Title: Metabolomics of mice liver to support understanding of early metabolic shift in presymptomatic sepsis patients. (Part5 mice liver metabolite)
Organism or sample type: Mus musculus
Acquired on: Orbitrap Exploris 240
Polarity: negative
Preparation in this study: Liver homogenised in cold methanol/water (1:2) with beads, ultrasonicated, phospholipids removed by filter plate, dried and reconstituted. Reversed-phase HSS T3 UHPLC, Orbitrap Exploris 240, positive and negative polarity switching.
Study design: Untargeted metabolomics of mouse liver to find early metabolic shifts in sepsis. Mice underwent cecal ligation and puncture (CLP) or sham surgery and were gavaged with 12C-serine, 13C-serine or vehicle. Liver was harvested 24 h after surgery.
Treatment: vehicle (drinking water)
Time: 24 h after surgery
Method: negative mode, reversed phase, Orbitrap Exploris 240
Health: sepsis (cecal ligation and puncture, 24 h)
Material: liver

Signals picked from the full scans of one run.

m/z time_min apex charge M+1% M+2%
598.854 9.34 5.3e4 - - -
156.895 9.34 4.3e4 - - -
582.881 9.34 4.2e4 - - -
327.906 9.34 3.9e4 - - -
223.901 9.35 1.0e5 - - -
117.000 9.35 4.0e4 - - -
358.841 9.35 3.7e4 - - -
152.978 9.36 4.4e4 - - -
155.897 9.37 5.0e4 - - -
145.923 9.39 4.4e4 - - -
568.269 9.39 4.3e4 - - -
102.934 9.40 7.5e4 - - -
361.166 9.41 8.5e4 - - -
429.154 9.41 4.7e4 - - -
544.268 9.42 5.3e4 - - -
175.962 9.42 5.2e4 - - -
675.078 9.43 6.4e4 - - -
484.163 9.43 6.3e4 - - -
320.834 9.43 4.0e4 - - -
461.159 9.44 1.3e5 - - -
539.102 9.44 9.2e4 - - -
492.195 9.44 9.0e4 - - -
151.884 9.44 8.3e4 - - -
529.147 9.44 6.7e4 - - -
502.223 9.44 4.1e4 - - -
617.046 9.44 3.9e4 - - -
126.874 9.44 3.8e4 - - -
123.902 9.45 1.9e5 - - -
471.115 9.45 1.1e5 - - -
410.162 9.45 1.0e5 - - -
607.090 9.45 7.2e4 - - -
666.060 9.45 5.5e4 - - -
747.692 9.45 5.1e4 - - -
266.896 9.45 4.1e4 - - -
384.874 9.45 4.1e4 - - -
104.929 9.45 4.0e4 - - -
482.166 9.46 8.7e4 - - -
119.033 9.46 4.0e4 - - -
519.778 9.46 4.0e4 - - -
502.134 9.46 3.8e4 - - -
102.934 9.47 6.9e4 - - -
573.331 9.48 2.0e5 1 30 -
327.831 9.48 6.1e4 - - -
496.790 9.49 3.9e4 - - -
187.098 9.49 3.7e4 - - -
582.881 9.50 3.8e4 - - -
257.920 9.53 5.0e4 - - -
617.358 9.54 1.5e5 1 39 -
515.823 9.54 6.2e4 - - -
527.808 9.54 4.0e4 - - -
530.867 9.55 7.8e4 - - -
270.971 9.56 5.0e4 - - -
452.923 9.56 4.9e4 - - -
573.788 9.56 4.0e4 - - -
318.798 9.56 3.8e4 - - -
212.921 9.56 3.8e4 - - -
661.384 9.58 9.5e4 - - -
610.810 9.58 5.1e4 - - -
343.893 9.58 3.8e4 - - -
223.901 9.60 1.1e5 - - -
500.784 9.60 3.9e4 - - -
260.917 9.63 5.3e4 - - -
219.845 9.63 5.0e4 - - -
464.880 9.63 3.6e4 - - -
102.934 9.64 7.5e4 - - -
478.777 9.64 5.0e4 - - -
624.707 9.66 3.8e4 - - -
327.906 9.66 3.6e4 - - -
754.740 9.67 6.2e4 - - -
250.884 9.67 5.1e4 - - -
417.849 9.67 4.0e4 - - -
744.784 9.67 3.7e4 - - -
462.878 9.69 1.0e5 - - -
216.883 9.70 8.0e4 - - -
102.934 9.70 6.6e4 - - -
266.896 9.70 3.8e4 - - -
158.893 9.70 3.8e4 - - -
411.881 9.71 7.6e4 - - -
309.174 9.76 3.8e4 - - -
192.890 9.76 3.8e4 - - -
511.828 9.77 6.6e4 - - -
200.859 9.77 6.3e4 - - -
131.944 9.77 4.0e4 - - -
285.853 9.77 3.9e4 - - -
496.790 9.78 3.7e4 - - -
302.874 9.78 3.6e4 - - -
690.750 9.80 4.4e4 - - -
294.880 9.80 4.1e4 - - -
159.008 9.80 3.6e4 - - -
556.817 9.81 5.5e4 - - -
294.954 9.81 5.3e4 - - -
309.857 9.82 4.0e4 - - -
544.819 9.83 4.2e4 - - -
384.874 9.83 4.0e4 - - -
182.902 9.83 3.8e4 - - -
184.890 9.85 5.7e4 - - -
241.914 9.85 5.5e4 - - -
83.931 9.85 4.3e4 - - -
365.884 9.85 4.1e4 - - -
507.876 9.85 3.9e4 - - -
